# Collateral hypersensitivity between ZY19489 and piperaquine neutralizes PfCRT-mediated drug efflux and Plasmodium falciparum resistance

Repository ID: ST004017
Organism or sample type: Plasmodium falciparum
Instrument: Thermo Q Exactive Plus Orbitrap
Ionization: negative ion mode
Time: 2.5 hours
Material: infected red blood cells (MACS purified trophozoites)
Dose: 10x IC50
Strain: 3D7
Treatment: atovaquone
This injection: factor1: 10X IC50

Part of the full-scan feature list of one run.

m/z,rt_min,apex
367.298,19.63,5.6e4
355.225,19.64,5.5e5
280.180,19.64,3.2e5
536.372,19.64,2.4e5
373.245,19.64,1.9e5
395.257,19.64,1.7e5
359.212,19.64,1.7e5
279.161,19.64,1.4e5
623.101,19.64,1.2e5
608.430,19.64,1.2e5
465.146,19.64,8.7e4
441.171,19.64,8.4e4
398.267,19.64,8.3e4
407.270,19.64,8.0e4
258.172,19.64,7.4e4
757.363,19.64,7.1e4
609.461,19.64,6.3e4
361.209,19.64,5.8e4
293.188,19.64,3.0e5
294.209,19.64,2.8e5
391.275,19.64,2.5e5
603.440,19.64,2.0e5
316.229,19.64,1.6e5
405.260,19.64,1.4e5
403.232,19.64,9.5e4
352.262,19.64,9.1e4
404.264,19.64,8.3e4
469.330,19.64,7.0e4
265.201,19.64,6.2e4
374.267,19.64,6.2e4
250.154,19.64,6.0e4
310.240,19.64,5.9e4
320.188,19.64,5.8e4
367.226,19.64,5.7e4
414.288,19.64,5.5e4
286.203,19.65,3.3e5
385.180,19.65,2.6e5
336.219,19.65,2.1e5
332.246,19.65,1.8e5
388.234,19.65,1.0e5
644.467,19.65,8.5e4
368.293,19.65,7.4e4
356.265,19.65,7.1e4
410.275,19.65,6.6e4
269.224,19.65,5.9e4
370.217,19.66,3.6e5
385.228,19.66,2.3e5
319.217,19.66,1.1e5
290.214,19.66,7.5e4
661.555,19.66,7.4e4
415.356,19.66,7.0e4
561.393,19.66,6.7e4
453.372,19.67,4.9e5
332.224,19.67,3.0e5
369.313,19.67,1.5e5
396.241,19.67,1.4e5
325.204,19.67,1.0e5
357.229,19.67,9.6e4
919.234,19.67,7.8e4
258.208,19.67,7.3e4
371.256,19.68,4.8e5
440.265,19.68,2.3e5
494.398,19.68,1.4e5
439.268,19.68,1.1e5
393.350,19.68,1.0e5
293.225,19.68,8.1e4
347.212,19.68,8.1e4
392.319,19.68,6.9e4
542.368,19.68,6.0e4
313.215,19.69,2.9e5
318.230,19.69,2.5e5
364.251,19.69,2.2e5
340.251,19.69,2.0e5
386.212,19.69,1.3e5
392.210,19.69,1.1e5
400.272,19.69,5.9e4
305.209,19.70,3.4e5
347.235,19.70,1.8e5
294.220,19.70,1.1e5
331.181,19.70,9.5e4
345.277,19.70,8.1e4
416.303,19.70,7.8e4
365.223,19.70,7.1e4
280.229,19.70,6.6e4
444.310,19.70,6.4e4
374.235,19.70,6.0e4
271.204,19.70,5.8e4
464.303,19.71,3.2e5
296.224,19.71,2.0e5
386.256,19.71,2.0e5
435.271,19.71,1.7e5
328.170,19.71,1.4e5
413.267,19.71,1.3e5
354.240,19.71,1.3e5
526.497,19.71,1.1e5
361.228,19.71,1.1e5
427.356,19.71,1.0e5
328.287,19.71,1.0e5
283.111,19.71,8.9e4
434.274,19.71,8.7e4
